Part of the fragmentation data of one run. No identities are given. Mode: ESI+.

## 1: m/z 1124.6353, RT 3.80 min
199.147:3 296.200:2 342.183:8 344.184:10 427.271:2 454.230:3 455.266:11 456.268:3 472.242:11 472.292:4 473.243:2 486.271:3 555.333:3 583.324:38 584.327:13 585.328:4 653.402:9 654.405:4 682.391:5 753.468:2 781.462:52 782.464:23 783.468:6 827.430:5 828.434:2 829.443:3 880.531:3 909.473:2 926.499:100 927.501:51 928.504:14 929.509:3 1124.636:87

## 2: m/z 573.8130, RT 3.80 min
70.071:20 72.087:10 116.076:7 118.092:3 120.087:6 162.095:3 167.124:5 171.153:73 172.157:8 183.153:3 187.112:4 195.115:4 199.111:4 199.148:25 200.153:5 213.131:3 215.141:5 217.138:11 245.129:9 292.180:3 344.184:8 366.166:4 376.686:3 425.212:9 425.714:5 426.221:28 426.724:15 427.224:3 455.269:5 474.747:100 475.246:53 475.750:13 480.259:4 486.265:3 494.226:4 508.245:4

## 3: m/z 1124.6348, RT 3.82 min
199.147:4 296.200:3 342.183:12 343.186:2 344.184:12 359.210:2 427.272:3 454.229:5 455.268:15 456.270:5 472.242:10 472.294:4 473.246:2 486.269:3 555.330:4 583.325:50 584.327:16 585.329:5 653.403:10 654.405:4 682.392:6 683.397:2 753.466:2 781.461:52 782.463:22 783.468:6 827.429:6 828.434:3 829.438:3 880.529:3 909.476:3 926.498:100 927.501:50 928.505:15 929.505:4 1124.635:83

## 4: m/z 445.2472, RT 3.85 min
70.072:14 72.088:9 86.102:8 110.075:9 116.074:6 120.085:10 127.091:18 136.080:100 137.080:5 155.087:33 183.150:7 217.137:42 218.140:9 229.159:65 230.161:11 235.149:33 245.130:34 252.134:5 263.142:6 286.177:27 302.151:10 383.233:13 384.241:7 399.210:16

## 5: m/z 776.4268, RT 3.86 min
70.073:9 120.086:4 169.136:8 197.131:9 215.142:4 217.136:6 229.155:6 230.117:28 231.121:4 244.137:6 245.116:100 246.123:12 296.199:15 331.162:10 332.164:6 342.187:13 355.164:4 395.264:7 397.251:6 407.677:6 430.245:5 455.263:12 464.220:10 464.724:7 527.274:5 555.328:5 580.352:5 583.322:30 584.327:15 585.329:7 624.365:5 626.348:9 707.411:8 708.402:5 725.422:13 726.422:10

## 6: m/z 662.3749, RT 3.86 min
70.071:9 84.051:4 86.103:7 101.076:6 120.085:5 148.066:6 169.138:6 197.133:8 199.111:12 199.147:4 209.094:8 217.135:7 227.108:4 244.131:8 245.117:100 246.118:12 296.201:6 297.194:7 298.181:12 342.184:15 345.712:5 346.216:4 355.165:5 356.155:4 369.251:6 397.246:22 398.247:6 427.267:5 455.264:11 456.278:4 496.313:24 497.313:5 555.326:6 583.323:18 584.334:4 622.029:5

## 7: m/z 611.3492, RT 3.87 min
70.071:15 84.050:4 86.102:8 101.076:5 116.075:6 120.085:7 126.060:4 148.067:5 169.137:14 195.114:8 197.133:40 198.134:4 201.129:7 209.097:6 217.136:8 242.154:8 245.117:100 246.119:8 295.192:5 296.199:20 342.182:20 343.184:5 355.164:6 358.217:6 367.273:6 393.251:5 395.267:13 427.270:6 455.263:15 456.276:5 464.316:3 472.290:7 486.269:4 492.321:9 583.325:18 584.325:7

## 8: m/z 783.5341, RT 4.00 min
86.103:6 157.138:6 185.133:36 185.172:6 199.182:11 227.180:30 253.194:8 284.200:13 295.239:6 298.215:100 299.215:21 340.261:14 366.278:7 383.301:17 397.281:16 398.288:6 411.299:99 412.301:24 465.346:6 482.330:7 482.370:6 496.390:14 510.366:34 511.376:7 524.381:58 525.383:16 578.426:6 581.401:10 582.408:6 595.415:7 595.461:9 623.448:36 624.451:17 694.490:15 695.494:11 783.538:10

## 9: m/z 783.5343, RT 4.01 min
86.102:10 157.137:8 161.097:5 185.132:34 186.137:6 199.181:7 213.164:8 227.179:29 229.159:6 253.195:5 284.197:8 298.215:100 299.215:15 326.208:6 326.243:8 340.261:15 366.283:6 383.304:16 397.281:16 411.299:75 412.302:24 439.335:6 453.345:7 465.341:5 496.385:9 510.365:24 511.364:6 524.381:41 525.383:14 581.401:7 595.430:6 623.452:22 624.453:11 694.489:12 695.485:8 783.536:11

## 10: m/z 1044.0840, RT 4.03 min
148.063:2 195.117:3 209.099:3 245.116:100 246.120:12 308.200:3 342.183:5 343.180:2 355.163:5 356.152:3 373.171:6 395.270:2 409.246:3 455.267:8 456.276:3 472.297:5 486.270:5 537.302:3 555.329:3 556.332:2 583.324:29 584.328:13 585.330:3 638.348:7 639.348:2 682.392:3 764.423:2 810.412:2 827.430:32 828.437:16 829.434:4 865.469:5 926.495:5 933.535:3 1032.611:8 1033.613:6

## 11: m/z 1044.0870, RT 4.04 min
148.065:3 200.145:3 228.138:3 245.116:100 246.120:13 314.186:3 342.182:9 355.164:6 356.152:4 373.173:13 409.247:3 427.269:4 455.266:10 456.274:3 472.290:4 486.265:4 555.333:6 583.325:32 584.330:13 585.327:2 638.356:3 682.390:2 764.436:2 827.435:36 828.437:21 829.437:5 865.475:6 866.477:3 926.491:3 927.499:2 933.545:3 1032.610:7 1033.612:5 1034.606:2

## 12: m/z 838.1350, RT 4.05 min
173.134:5 195.117:5 197.131:5 226.123:7 245.117:100 246.124:8 296.199:8 308.204:4 312.165:4 340.164:15 342.183:10 373.174:6 409.244:5 425.261:5 427.263:6 453.246:13 454.250:4 455.264:14 456.268:6 472.292:4 486.264:4 537.308:4 540.284:8 545.794:5 555.336:4 583.325:31 584.331:11 635.353:5 636.355:5 638.355:11 639.354:6 653.362:16 654.362:5 682.392:5 827.429:13 828.431:8

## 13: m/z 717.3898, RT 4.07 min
70.071:14 120.085:7 169.138:19 197.133:11 200.139:5 215.140:7 217.138:10 227.102:6 244.133:24 245.116:100 246.119:5 253.231:7 268.206:6 281.227:9 292.129:10 296.197:14 310.140:28 342.183:16 358.215:6 381.215:20 409.212:47 410.218:12 427.269:5 455.267:13 472.289:7 477.341:6 480.278:8 486.270:7 508.278:32 509.280:8 554.341:6 555.340:7 583.325:44 584.325:14 607.314:6 607.348:8

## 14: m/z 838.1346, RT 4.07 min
70.071:9 120.086:5 148.064:6 229.158:6 245.078:6 245.115:100 246.121:13 296.200:8 340.164:11 342.180:12 343.186:6 355.164:9 359.195:5 391.221:5 397.247:6 409.252:7 426.236:5 427.264:9 453.248:17 455.267:13 472.293:9 537.306:5 540.275:7 583.324:28 584.324:13 594.324:6 625.373:6 635.304:6 636.353:5 638.350:16 653.362:14 682.393:5 683.396:7 827.433:18 828.432:8 834.467:5

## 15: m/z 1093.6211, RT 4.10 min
199.113:7 200.141:5 227.104:11 245.117:6 308.199:3 325.187:3 342.183:5 344.185:100 345.186:19 346.191:6 454.240:7 455.268:7 472.238:9 472.293:5 473.243:3 486.263:5 555.328:4 583.324:28 584.332:9 585.326:7 638.353:6 764.429:3 865.480:8 866.485:5 926.380:3 926.497:47 927.495:22 928.507:7 933.551:3 1025.566:3 1026.589:3 1032.611:7 1033.619:7

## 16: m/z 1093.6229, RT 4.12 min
199.111:5 227.105:14 228.139:2 229.121:3 308.200:2 326.173:5 342.181:6 344.183:100 345.190:18 346.189:2 409.241:2 454.231:6 455.266:7 456.269:3 472.243:10 472.299:4 473.244:2 537.316:2 555.331:3 583.324:21 584.324:10 585.331:4 636.366:2 638.350:5 639.353:3 848.461:2 865.475:9 866.473:2 909.482:2 926.499:32 927.501:20 928.517:5 1025.557:4 1026.581:3 1032.599:8 1033.610:4

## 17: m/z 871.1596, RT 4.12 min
169.138:6 197.133:6 199.112:12 201.126:6 226.123:10 227.107:25 229.121:9 244.128:7 245.136:6 247.132:6 268.207:5 340.165:17 342.185:11 343.181:7 344.184:100 345.188:20 395.263:9 397.244:5 425.258:5 453.245:20 454.236:9 455.265:17 472.295:6 486.279:9 537.313:7 538.308:5 540.275:13 545.809:6 555.328:8 583.326:57 584.325:17 635.350:5 636.347:8 638.345:14 653.360:28 654.363:11

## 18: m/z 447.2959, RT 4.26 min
120.086:12 235.112:5 445.279:15 447.294:100

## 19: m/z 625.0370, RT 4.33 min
477.991:4 540.006:10 558.016:4 622.029:100 623.031:19

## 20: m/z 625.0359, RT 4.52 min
475.994:2 477.990:4 540.007:10 558.017:3 622.029:100 623.032:18

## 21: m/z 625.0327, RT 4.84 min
475.994:2 477.990:4 540.007:11 558.018:4 622.030:100 623.032:19

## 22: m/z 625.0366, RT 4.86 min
393.971:2 475.994:2 477.990:4 540.006:11 558.017:4 622.029:100 623.032:19

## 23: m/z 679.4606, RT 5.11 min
679.459:100

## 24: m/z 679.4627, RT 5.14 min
679.289:2 679.358:4 679.461:100

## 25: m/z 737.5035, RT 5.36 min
737.280:1 737.503:100

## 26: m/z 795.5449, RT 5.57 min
117.095:2 795.544:100

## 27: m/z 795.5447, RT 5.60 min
795.543:100

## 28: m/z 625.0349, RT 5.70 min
477.989:3 540.007:10 558.017:4 622.030:100 623.033:18

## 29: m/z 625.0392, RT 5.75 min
393.971:2 455.990:2 475.995:2 477.991:5 540.007:11 558.017:4 622.029:100 623.032:19

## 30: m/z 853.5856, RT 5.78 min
853.466:2 853.587:100

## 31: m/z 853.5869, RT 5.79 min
853.584:100

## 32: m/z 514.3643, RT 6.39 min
133.091:100 175.137:53

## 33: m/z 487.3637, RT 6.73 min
485.111:15 487.362:100

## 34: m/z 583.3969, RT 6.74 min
117.095:3 175.135:3 311.300:3 368.355:12 369.357:3 394.371:4 558.020:4 583.394:100

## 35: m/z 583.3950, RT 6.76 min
102.097:3 175.136:2 291.215:2 368.354:13 369.357:5 557.967:3 558.017:5 583.396:100

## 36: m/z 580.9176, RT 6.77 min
117.095:22 123.123:17 175.136:16 311.297:20 368.355:100 369.359:36

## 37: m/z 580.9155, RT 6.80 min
123.123:17 311.296:23 368.353:100 369.358:44

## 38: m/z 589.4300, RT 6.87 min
558.025:1 586.050:2 589.430:100

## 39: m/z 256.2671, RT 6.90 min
74.067:2 83.095:2 88.081:10 102.096:14 115.969:4 116.110:4 130.129:4 172.175:2 200.204:3 212.240:2 228.898:2 256.267:100

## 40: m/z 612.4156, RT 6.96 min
117.094:4 175.141:2 355.075:4 612.416:100

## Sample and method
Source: Staphylococcus aureus
Mass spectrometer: maXis
Preparation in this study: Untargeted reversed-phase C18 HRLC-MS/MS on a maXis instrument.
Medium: CA-MHB
Method: RP-C18 untargeted HRLC-MS/MS, maXis
Dataset: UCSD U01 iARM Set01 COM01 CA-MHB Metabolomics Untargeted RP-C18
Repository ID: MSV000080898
